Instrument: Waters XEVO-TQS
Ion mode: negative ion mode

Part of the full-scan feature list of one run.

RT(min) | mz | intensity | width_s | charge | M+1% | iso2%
21.36 | 184.687 | 3.6e6 | 45 | - | - | -
21.36 | 200.755 | 3.5e6 | 29 | - | - | -
21.36 | 241.470 | 3.5e6 | 58 | - | - | -
21.36 | 241.534 | 2.7e6 | 18 | - | - | -
21.41 | 237.181 | 4.0e6 | 16 | - | - | -
21.41 | 221.177 | 3.8e6 | 55 | - | - | -
21.41 | 220.984 | 3.8e6 | 87 | - | - | -
21.41 | 256.769 | 3.5e6 | 26 | - | - | -
21.41 | 283.976 | 2.9e6 | 16 | - | - | -
21.41 | 256.129 | 2.8e6 | 13 | - | - | -
21.41 | 255.809 | 2.7e6 | 29 | - | - | -
21.41 | 114.458 | 2.7e6 | 29 | - | - | -
21.45 | 256.449 | 3.8e6 | 45 | - | - | -
21.45 | 325.969 | 3.8e6 | 79 | - | - | -
21.45 | 245.503 | 3.7e6 | 79 | - | - | -
21.45 | 233.084 | 3.4e6 | 21 | - | - | -
21.45 | 220.792 | 3.3e6 | 29 | - | - | -
21.45 | 336.979 | 3.2e6 | 32 | - | - | -
21.45 | 240.573 | 2.9e6 | 42 | - | - | -
21.49 | 277.126 | 4.2e6 | 50 | - | - | -
21.49 | 196.594 | 4.1e6 | 42 | - | - | -
21.49 | 140.514 | 4.0e6 | 26 | - | - | -
21.49 | 339.539 | 3.5e6 | 47 | - | - | -
21.49 | 281.031 | 3.4e6 | 45 | - | - | -
21.49 | 311.694 | 3.4e6 | 34 | - | - | -
21.54 | 276.742 | 3.5e6 | 11 | - | - | -
21.54 | 284.360 | 3.5e6 | 21 | - | - | -
21.54 | 137.761 | 3.4e6 | 40 | - | - | -
21.54 | 212.918 | 3.3e6 | 42 | - | - | -
21.54 | 238.909 | 3.2e6 | 37 | - | - | -
21.54 | 200.627 | 3.0e6 | 37 | - | - | -
21.54 | 213.110 | 2.9e6 | 13 | - | - | -
21.58 | 140.642 | 3.4e6 | 50 | - | - | -
21.58 | 138.017 | 3.1e6 | 45 | - | - | -
21.58 | 309.005 | 3.1e6 | 18 | - | - | -
21.58 | 158.631 | 2.8e6 | 24 | - | - | -
21.62 | 310.285 | 4.1e6 | 108 | - | - | -
21.62 | 212.982 | 3.2e6 | 42 | - | - | -
21.62 | 312.142 | 3.0e6 | 50 | - | - | -
21.67 | 196.786 | 4.2e6 | 66 | - | - | -
21.67 | 118.683 | 3.7e6 | 126 | - | - | -
21.67 | 281.095 | 3.2e6 | 32 | - | - | -
21.67 | 172.715 | 2.9e6 | 24 | - | - | -
21.71 | 137.953 | 4.3e6 | 84 | - | - | -
21.71 | 116.442 | 3.7e6 | 45 | - | - | -
21.71 | 311.886 | 3.2e6 | 42 | - | - | -
21.71 | 232.828 | 2.8e6 | 29 | - | - | -
21.76 | 137.697 | 3.7e6 | 61 | - | - | -
21.76 | 159.079 | 3.6e6 | 53 | - | - | -
21.76 | 280.775 | 3.0e6 | 32 | - | - | -
21.80 | 198.835 | 4.3e6 | 61 | - | - | -
21.80 | 268.740 | 4.2e6 | 26 | - | - | -
21.80 | 140.578 | 4.0e6 | 34 | - | - | -
21.80 | 196.530 | 3.6e6 | 34 | - | - | -
21.80 | 277.190 | 3.6e6 | 32 | - | - | -
21.80 | 198.771 | 3.4e6 | 24 | - | - | -
21.80 | 248.767 | 2.9e6 | 21 | - | - | -
21.80 | 267.716 | 2.7e6 | 29 | - | - | -
21.84 | 298.955 | 3.6e6 | 82 | - | - | -
21.84 | 143.331 | 3.2e6 | 18 | - | - | -
21.84 | 186.159 | 3.2e6 | 29 | - | - | -
21.84 | 239.165 | 2.7e6 | 34 | - | - | -
21.84 | 325.777 | 2.7e6 | 26 | - | - | -
21.84 | 326.161 | 2.7e6 | 21 | - | - | -
21.84 | 293.514 | 2.6e6 | 13 | - | - | -
21.89 | 294.986 | 2.9e6 | 29 | - | - | -
21.89 | 151.205 | 2.6e6 | 18 | - | - | -
21.93 | 114.522 | 4.0e6 | 195 | - | - | -
21.93 | 337.171 | 3.4e6 | 21 | - | - | -
21.93 | 151.013 | 3.2e6 | 26 | - | - | -
21.93 | 231.739 | 3.0e6 | 32 | - | - | -
21.93 | 217.912 | 2.8e6 | 18 | - | - | -
21.93 | 276.742 | 2.8e6 | 40 | - | - | -
21.98 | 168.618 | 3.8e6 | 47 | - | - | -
21.98 | 310.477 | 3.8e6 | 32 | - | - | -
21.98 | 255.617 | 3.2e6 | 47 | - | - | -
21.98 | 268.100 | 3.2e6 | 40 | - | - | -
21.98 | 227.450 | 3.0e6 | 21 | - | - | -
21.98 | 325.713 | 2.6e6 | 18 | - | - | -
22.02 | 143.203 | 3.5e6 | 13 | - | - | -
22.02 | 143.267 | 3.4e6 | 21 | - | - | -
22.02 | 276.678 | 3.2e6 | 16 | - | - | -
22.06 | 158.631 | 3.7e6 | 34 | - | - | -
22.06 | 284.040 | 3.5e6 | 13 | - | - | -
22.06 | 198.963 | 3.1e6 | 29 | - | - | -
22.06 | 311.758 | 3.0e6 | 24 | - | - | -
22.06 | 135.392 | 2.5e6 | 11 | - | - | -
22.06 | 170.603 | 2.5e6 | 21 | - | - | -
22.11 | 242.238 | 4.2e6 | 55 | - | - | -
22.11 | 241.790 | 4.0e6 | 37 | - | - | -
22.11 | 115.226 | 3.4e6 | 63 | - | - | -
22.11 | 238.845 | 3.3e6 | 16 | - | - | -
22.11 | 221.241 | 3.1e6 | 26 | - | - | -
22.11 | 134.304 | 2.8e6 | 24 | - | - | -
22.11 | 233.212 | 2.7e6 | 24 | - | - | -
22.15 | 232.187 | 4.2e6 | 29 | - | - | -
22.15 | 268.996 | 3.8e6 | 92 | - | - | -
22.15 | 184.687 | 3.4e6 | 42 | - | - | -
22.15 | 311.630 | 3.2e6 | 37 | - | - | -
22.15 | 242.174 | 3.0e6 | 29 | - | - | -
22.20 | 196.658 | 3.3e6 | 29 | - | - | -
22.20 | 325.905 | 2.6e6 | 21 | - | - | -
22.24 | 277.126 | 4.2e6 | 63 | - | - | -
22.24 | 276.614 | 3.6e6 | 53 | - | - | -
22.24 | 239.037 | 3.5e6 | 90 | - | - | -
22.28 | 199.027 | 3.6e6 | 126 | - | - | -
22.33 | 175.020 | 3.5e6 | 47 | - | - | -
22.33 | 326.225 | 3.5e6 | 21 | - | - | -
22.33 | 256.257 | 3.5e6 | 24 | - | - | -
22.33 | 151.013 | 3.1e6 | 37 | - | - | -
22.33 | 198.899 | 2.9e6 | 21 | - | - | -
22.33 | 221.049 | 2.8e6 | 13 | - | - | -
22.37 | 151.077 | 3.8e6 | 34 | - | - | -
22.37 | 256.065 | 3.8e6 | 26 | - | - | -
22.37 | 289.801 | 3.5e6 | 21 | - | - | -
22.37 | 264.003 | 2.9e6 | 32 | - | - | -
22.37 | 325.969 | 2.8e6 | 13 | - | - | -
22.37 | 185.775 | 2.8e6 | 24 | - | - | -
22.37 | 269.316 | 2.5e6 | 29 | - | - | -
22.37 | 353.174 | 2.3e6 | 24 | - | - | -
22.37 | 375.002 | 2.2e6 | 24 | - | - | -
22.42 | 174.828 | 3.6e6 | 21 | - | - | -
22.42 | 290.057 | 2.8e6 | 18 | - | - | -
22.42 | 241.534 | 2.6e6 | 21 | - | - | -
22.42 | 170.667 | 2.4e6 | 16 | - | - | -
22.46 | 277.062 | 3.6e6 | 37 | - | - | -
22.50 | 199.219 | 3.8e6 | 29 | - | - | -
22.50 | 274.630 | 3.5e6 | 55 | - | - | -
22.50 | 227.322 | 3.4e6 | 53 | - | - | -
22.50 | 201.331 | 3.4e6 | 53 | - | - | -
22.50 | 137.825 | 3.2e6 | 29 | - | - | -
22.50 | 298.571 | 2.8e6 | 50 | - | - | -
22.50 | 186.159 | 2.6e6 | 34 | - | - | -
22.50 | 226.746 | 2.6e6 | 24 | - | - | -
22.50 | 280.775 | 2.2e6 | 16 | - | - | -
22.50 | 185.967 | 2.2e6 | 13 | - | - | -
22.55 | 274.566 | 3.9e6 | 61 | - | - | -
22.55 | 241.918 | 3.8e6 | 34 | - | - | -
22.55 | 231.675 | 3.1e6 | 61 | - | - | -
22.55 | 292.554 | 2.8e6 | 13 | - | - | -
22.55 | 173.164 | 2.7e6 | 16 | - | - | -
22.59 | 275.206 | 4.2e6 | 76 | - | - | -
22.59 | 311.566 | 4.0e6 | 61 | - | - | -
22.59 | 276.934 | 3.9e6 | 97 | - | - | -
22.59 | 309.645 | 3.6e6 | 103 | - | - | -
22.59 | 275.142 | 3.6e6 | 111 | - | - | -
22.59 | 264.067 | 3.6e6 | 16 | - | - | -
22.59 | 311.630 | 3.5e6 | 21 | - | - | -
22.59 | 217.912 | 3.4e6 | 24 | - | - | -
22.59 | 238.845 | 3.4e6 | 18 | - | - | -
22.59 | 134.240 | 3.3e6 | 24 | - | - | -
22.59 | 339.539 | 3.3e6 | 42 | - | - | -
22.63 | 217.848 | 2.5e6 | 24 | - | - | -
22.68 | 297.419 | 3.9e6 | 53 | - | - | -
22.68 | 235.388 | 3.4e6 | 29 | - | - | -
22.68 | 218.040 | 3.4e6 | 21 | - | - | -
22.68 | 267.844 | 3.3e6 | 61 | - | - | -
22.68 | 286.024 | 2.9e6 | 18 | - | - | -
22.68 | 383.068 | 2.8e6 | 21 | - | - | -
22.72 | 186.031 | 3.9e6 | 84 | - | - | -
22.72 | 239.101 | 3.6e6 | 50 | - | - | -
22.72 | 185.775 | 3.6e6 | 45 | - | - | -
22.72 | 234.364 | 3.5e6 | 29 | - | - | -
22.72 | 156.583 | 3.3e6 | 21 | - | - | -
22.72 | 159.015 | 3.3e6 | 24 | - | - | -
22.77 | 197.234 | 4.2e6 | 79 | - | - | -
22.77 | 311.950 | 3.4e6 | 26 | - | - | -
22.77 | 227.130 | 3.2e6 | 63 | - | - | -
22.77 | 174.700 | 3.1e6 | 26 | - | - | -
22.77 | 143.139 | 3.1e6 | 21 | - | - | -
22.77 | 267.780 | 2.9e6 | 16 | - | - | -
22.77 | 150.949 | 2.5e6 | 40 | - | - | -
22.81 | 227.258 | 4.1e6 | 26 | - | - | -
22.81 | 143.011 | 3.7e6 | 61 | - | - | -
22.81 | 158.951 | 3.3e6 | 45 | - | - | -
22.81 | 239.165 | 3.3e6 | 42 | - | - | -
22.81 | 312.206 | 3.3e6 | 24 | - | - | -
22.81 | 174.892 | 3.2e6 | 29 | - | - | -
22.81 | 268.164 | 3.1e6 | 29 | - | - | -
22.81 | 238.973 | 2.7e6 | 21 | - | - | -
22.81 | 256.001 | 2.4e6 | 21 | - | - | -
22.85 | 269.252 | 4.2e6 | 40 | - | - | -
22.85 | 231.547 | 4.2e6 | 32 | - | - | -
22.85 | 119.131 | 3.8e6 | 53 | - | - | -
22.85 | 263.875 | 3.6e6 | 50 | - | - | -
22.85 | 158.823 | 3.6e6 | 134 | - | - | -
22.85 | 289.737 | 3.5e6 | 21 | - | - | -
22.85 | 178.541 | 3.3e6 | 42 | - | - | -
22.85 | 285.896 | 3.1e6 | 24 | - | - | -
22.85 | 325.969 | 3.0e6 | 16 | - | - | -
22.85 | 213.110 | 2.1e6 | 18 | - | - | -
22.90 | 326.225 | 4.1e6 | 13 | - | - | -
22.90 | 232.187 | 3.6e6 | 58 | - | - | -
22.90 | 289.353 | 3.5e6 | 40 | - | - | -
22.90 | 298.699 | 3.5e6 | 45 | - | - | -
22.90 | 264.003 | 3.3e6 | 32 | - | - | -
22.90 | 158.567 | 3.2e6 | 32 | - | - | -
22.90 | 217.976 | 3.0e6 | 55 | - | - | -
22.94 | 268.868 | 3.8e6 | 50 | - | - | -
22.94 | 382.811 | 2.9e6 | 18 | - | - | -
22.94 | 310.285 | 2.9e6 | 13 | - | - | -
22.94 | 158.631 | 2.6e6 | 21 | - | - | -
22.94 | 295.050 | 2.4e6 | 18 | - | - | -
22.99 | 231.483 | 4.1e6 | 21 | - | - | -
22.99 | 169.258 | 3.0e6 | 26 | - | - | -
23.03 | 171.179 | 3.9e6 | 92 | - | - | -
23.03 | 269.124 | 3.8e6 | 97 | - | - | -
23.03 | 171.307 | 3.7e6 | 84 | - | - | -
23.03 | 375.130 | 3.6e6 | 47 | - | - | -
23.03 | 233.020 | 3.3e6 | 21 | - | - | -
23.03 | 275.014 | 3.0e6 | 42 | - | - | -
23.03 | 289.673 | 2.8e6 | 18 | - | - | -
23.07 | 220.728 | 3.6e6 | 18 | - | - | -
23.07 | 289.417 | 3.6e6 | 32 | - | - | -
23.07 | 221.113 | 3.5e6 | 29 | - | - | -
23.07 | 226.874 | 3.3e6 | 32 | - | - | -
23.07 | 277.062 | 3.1e6 | 11 | - | - | -
23.07 | 179.373 | 3.0e6 | 18 | - | - | -
23.12 | 298.571 | 4.1e6 | 79 | - | - | -
23.12 | 156.647 | 3.6e6 | 53 | - | - | -
23.12 | 374.682 | 2.7e6 | 18 | - | - | -
23.12 | 296.650 | 2.4e6 | 18 | - | - | -
23.16 | 265.411 | 3.5e6 | 29 | - | - | -
23.16 | 185.071 | 3.4e6 | 103 | - | - | -
23.16 | 217.848 | 3.4e6 | 29 | - | - | -
23.16 | 141.282 | 3.1e6 | 63 | - | - | -
23.16 | 375.002 | 2.8e6 | 55 | - | - | -
23.16 | 172.779 | 2.5e6 | 32 | - | - | -
23.21 | 221.049 | 4.0e6 | 74 | - | - | -
23.21 | 311.822 | 3.9e6 | 45 | - | - | -
23.21 | 172.907 | 3.8e6 | 71 | - | - | -
23.21 | 312.270 | 3.6e6 | 45 | - | - | -
23.21 | 173.036 | 3.3e6 | 26 | - | - | -
23.21 | 157.351 | 3.2e6 | 16 | - | - | -
23.21 | 263.811 | 2.9e6 | 16 | - | - | -
23.21 | 375.066 | 2.9e6 | 18 | - | - | -
23.21 | 374.618 | 2.8e6 | 13 | - | - | -
23.21 | 311.630 | 2.1e6 | 26 | - | - | -
23.21 | 184.943 | 2.1e6 | 24 | - | - | -
23.25 | 170.795 | 3.9e6 | 79 | - | - | -
23.25 | 220.792 | 3.8e6 | 55 | - | - | -
23.25 | 175.020 | 3.6e6 | 29 | - | - | -
23.25 | 299.339 | 3.3e6 | 40 | - | - | -
23.25 | 158.887 | 3.2e6 | 26 | - | - | -
23.25 | 235.772 | 2.6e6 | 21 | - | - | -
23.29 | 299.083 | 3.9e6 | 108 | - | - | -
23.29 | 159.015 | 3.9e6 | 79 | - | - | -
23.29 | 185.839 | 3.8e6 | 74 | - | - | -
23.29 | 227.002 | 3.4e6 | 26 | - | - | -
23.29 | 267.652 | 3.1e6 | 29 | - | - | -
23.29 | 293.450 | 2.9e6 | 13 | - | - | -
23.29 | 174.828 | 2.9e6 | 40 | - | - | -
23.29 | 245.375 | 2.9e6 | 40 | - | - | -
23.29 | 226.938 | 2.8e6 | 18 | - | - | -
23.29 | 241.470 | 2.6e6 | 40 | - | - | -
23.34 | 118.747 | 3.9e6 | 21 | - | - | -
23.34 | 264.131 | 3.9e6 | 66 | - | - | -
23.34 | 151.077 | 3.7e6 | 29 | - | - | -
23.34 | 185.007 | 3.4e6 | 42 | - | - | -
23.34 | 235.900 | 3.4e6 | 16 | - | - | -
23.34 | 295.050 | 3.2e6 | 21 | - | - | -
23.34 | 172.971 | 2.9e6 | 32 | - | - | -
23.34 | 133.856 | 2.7e6 | 18 | - | - | -
23.34 | 170.667 | 2.6e6 | 18 | - | - | -
23.34 | 289.609 | 2.2e6 | 26 | - | - | -
23.38 | 200.563 | 3.3e6 | 11 | - | - | -
23.38 | 309.581 | 3.1e6 | 40 | - | - | -
23.38 | 235.708 | 3.0e6 | 29 | - | - | -
23.38 | 263.747 | 3.0e6 | 24 | - | - | -
23.43 | 240.637 | 4.1e6 | 97 | - | - | -
23.43 | 382.747 | 3.6e6 | 40 | - | - | -
23.43 | 174.764 | 3.2e6 | 71 | - | - | -
23.43 | 269.316 | 2.8e6 | 37 | - | - | -
23.47 | 186.159 | 3.7e6 | 63 | - | - | -
23.47 | 264.003 | 3.6e6 | 11 | - | - | -
23.47 | 289.417 | 3.3e6 | 37 | - | - | -
23.47 | 184.751 | 2.9e6 | 40 | - | - | -
23.51 | 238.845 | 4.2e6 | 40 | - | - | -
23.51 | 299.147 | 4.2e6 | 187 | - | - | -
23.51 | 236.028 | 3.8e6 | 34 | - | - | -
23.51 | 158.695 | 3.6e6 | 142 | - | - | -
23.51 | 196.786 | 3.4e6 | 32 | - | - | -
23.51 | 275.206 | 3.2e6 | 32 | - | - | -
23.51 | 309.645 | 3.0e6 | 29 | - | - | -
23.51 | 281.031 | 2.3e6 | 18 | - | - | -
23.56 | 242.110 | 4.2e6 | 34 | - | - | -
23.56 | 263.619 | 3.6e6 | 84 | - | - | -
23.56 | 232.892 | 3.5e6 | 24 | - | - | -
23.56 | 212.982 | 3.2e6 | 32 | - | - | -
23.56 | 297.291 | 3.1e6 | 26 | - | - | -
23.56 | 238.781 | 2.9e6 | 21 | - | - | -
23.56 | 339.539 | 2.8e6 | 29 | - | - | -
23.56 | 312.142 | 2.8e6 | 21 | - | - | -
23.56 | 382.555 | 2.6e6 | 45 | - | - | -
23.60 | 268.164 | 3.2e6 | 45 | - | - | -
23.60 | 233.148 | 2.9e6 | 24 | - | - | -
23.60 | 119.195 | 2.4e6 | 11 | - | - | -
23.64 | 221.113 | 3.5e6 | 24 | - | - | -
23.64 | 236.092 | 2.8e6 | 47 | - | - | -
23.69 | 374.938 | 3.2e6 | 47 | - | - | -
23.69 | 118.875 | 3.0e6 | 71 | - | - | -
23.69 | 158.567 | 2.9e6 | 34 | - | - | -
23.69 | 312.078 | 2.8e6 | 40 | - | - | -
23.69 | 285.576 | 2.7e6 | 18 | - | - | -
23.69 | 138.145 | 2.7e6 | 32 | - | - | -
23.73 | 298.699 | 4.2e6 | 76 | - | - | -
23.73 | 137.953 | 3.6e6 | 34 | - | - | -
23.73 | 138.017 | 3.3e6 | 21 | - | - | -
23.73 | 311.758 | 3.2e6 | 37 | - | - | -
23.73 | 242.302 | 3.2e6 | 34 | - | - | -
23.73 | 276.806 | 3.0e6 | 13 | - | - | -
23.73 | 118.811 | 3.0e6 | 21 | - | - | -
23.73 | 239.037 | 2.9e6 | 32 | - | - | -
23.73 | 138.081 | 2.7e6 | 37 | - | - | -
23.78 | 242.174 | 3.4e6 | 58 | - | - | -
23.78 | 269.252 | 3.3e6 | 82 | - | - | -
23.78 | 137.825 | 2.8e6 | 66 | - | - | -
23.78 | 212.790 | 2.5e6 | 37 | - | - | -
23.82 | 199.027 | 3.7e6 | 32 | - | - | -
23.82 | 235.644 | 2.8e6 | 21 | - | - | -
23.82 | 290.121 | 2.8e6 | 11 | - | - | -
23.82 | 249.024 | 2.7e6 | 29 | - | - | -
23.86 | 136.289 | 3.7e6 | 66 | - | - | -
23.86 | 197.042 | 3.4e6 | 29 | - | - | -
23.86 | 137.889 | 3.4e6 | 32 | - | - | -
23.86 | 184.815 | 2.8e6 | 18 | - | - | -
23.91 | 199.091 | 4.0e6 | 13 | - | - | -
23.91 | 265.283 | 3.5e6 | 26 | - | - | -
23.91 | 171.243 | 3.2e6 | 50 | - | - | -
23.91 | 158.631 | 3.0e6 | 18 | - | - | -
23.91 | 217.720 | 2.9e6 | 32 | - | - | -
23.91 | 277.190 | 2.8e6 | 16 | - | - | -
23.91 | 324.496 | 2.8e6 | 40 | - | - | -
23.91 | 274.566 | 2.6e6 | 24 | - | - | -
23.95 | 268.036 | 4.0e6 | 74 | - | - | -
23.95 | 263.683 | 3.9e6 | 29 | - | - | -
23.95 | 298.635 | 3.6e6 | 113 | - | - | -
23.95 | 296.843 | 3.3e6 | 63 | - | - | -
23.95 | 168.554 | 2.6e6 | 37 | - | - | -
23.95 | 311.822 | 2.3e6 | 37 | - | - | -
24.00 | 374.746 | 3.4e6 | 45 | - | - | -
24.00 | 199.219 | 3.2e6 | 21 | - | - | -
24.00 | 227.258 | 3.2e6 | 18 | - | - | -
24.00 | 178.541 | 3.1e6 | 37 | - | - | -
24.00 | 134.112 | 3.0e6 | 18 | - | - | -
24.00 | 293.450 | 2.3e6 | 21 | - | - | -
24.04 | 310.157 | 4.1e6 | 116 | - | - | -
24.04 | 158.887 | 3.9e6 | 37 | - | - | -
24.04 | 276.934 | 3.9e6 | 21 | - | - | -
24.04 | 231.483 | 3.5e6 | 32 | - | - | -
24.04 | 212.918 | 3.4e6 | 50 | - | - | -
24.04 | 174.828 | 3.4e6 | 37 | - | - | -
24.04 | 289.929 | 3.1e6 | 40 | - | - | -
24.04 | 118.939 | 3.0e6 | 24 | - | - | -
24.04 | 309.645 | 2.7e6 | 34 | - | - | -
24.04 | 171.371 | 2.3e6 | 37 | - | - | -
24.08 | 220.792 | 3.9e6 | 26 | - | - | -
24.08 | 238.781 | 3.2e6 | 24 | - | - | -
24.08 | 268.740 | 3.1e6 | 71 | - | - | -
24.08 | 295.114 | 2.4e6 | 24 | - | - | -
24.13 | 382.811 | 3.7e6 | 34 | - | - | -
24.13 | 232.251 | 3.3e6 | 71 | - | - | -
24.13 | 196.978 | 3.2e6 | 40 | - | - | -
24.13 | 238.013 | 2.6e6 | 21 | - | - | -
24.13 | 297.419 | 2.4e6 | 11 | - | - | -
24.17 | 374.874 | 3.3e6 | 32 | - | - | -
24.17 | 375.066 | 3.1e6 | 32 | - | - | -
24.17 | 158.823 | 2.9e6 | 16 | - | - | -
24.17 | 118.747 | 2.3e6 | 32 | - | - | -
24.22 | 217.976 | 4.3e6 | 50 | - | - | -
24.22 | 285.832 | 3.6e6 | 16 | - | - | -
24.22 | 267.780 | 3.2e6 | 16 | - | - | -
24.22 | 218.232 | 3.2e6 | 76 | - | - | -
24.22 | 268.996 | 3.2e6 | 47 | - | - | -
24.22 | 289.545 | 3.1e6 | 26 | - | - | -
24.22 | 325.585 | 3.1e6 | 58 | - | - | -
24.22 | 289.481 | 2.9e6 | 32 | - | - | -
24.22 | 232.315 | 2.3e6 | 24 | - | - | -
24.26 | 217.656 | 3.9e6 | 18 | - | - | -
24.26 | 115.226 | 3.4e6 | 79 | - | - | -
24.26 | 275.014 | 3.3e6 | 45 | - | - | -
24.26 | 212.982 | 3.2e6 | 42 | - | - | -
24.26 | 220.984 | 2.5e6 | 11 | - | - | -
24.26 | 159.143 | 2.5e6 | 11 | - | - | -
24.26 | 227.130 | 2.2e6 | 26 | - | - | -
24.26 | 274.694 | 2.1e6 | 29 | - | - | -
24.30 | 232.635 | 3.1e6 | 18 | - | - | -
24.30 | 296.715 | 3.0e6 | 45 | - | - | -
24.30 | 309.709 | 2.8e6 | 45 | - | - | -
24.30 | 276.742 | 2.1e6 | 18 | - | - | -
24.35 | 241.854 | 3.5e6 | 58 | - | - | -
24.35 | 286.024 | 3.0e6 | 24 | - | - | -
24.39 | 150.949 | 3.5e6 | 34 | - | - | -
24.39 | 289.801 | 3.3e6 | 76 | - | - | -
24.39 | 255.617 | 2.9e6 | 21 | - | - | -
24.39 | 311.950 | 2.6e6 | 34 | - | - | -
24.44 | 276.806 | 3.4e6 | 26 | - | - | -
24.44 | 310.221 | 3.3e6 | 58 | - | - | -
24.44 | 138.017 | 3.1e6 | 18 | - | - | -
24.44 | 227.066 | 2.7e6 | 21 | - | - | -
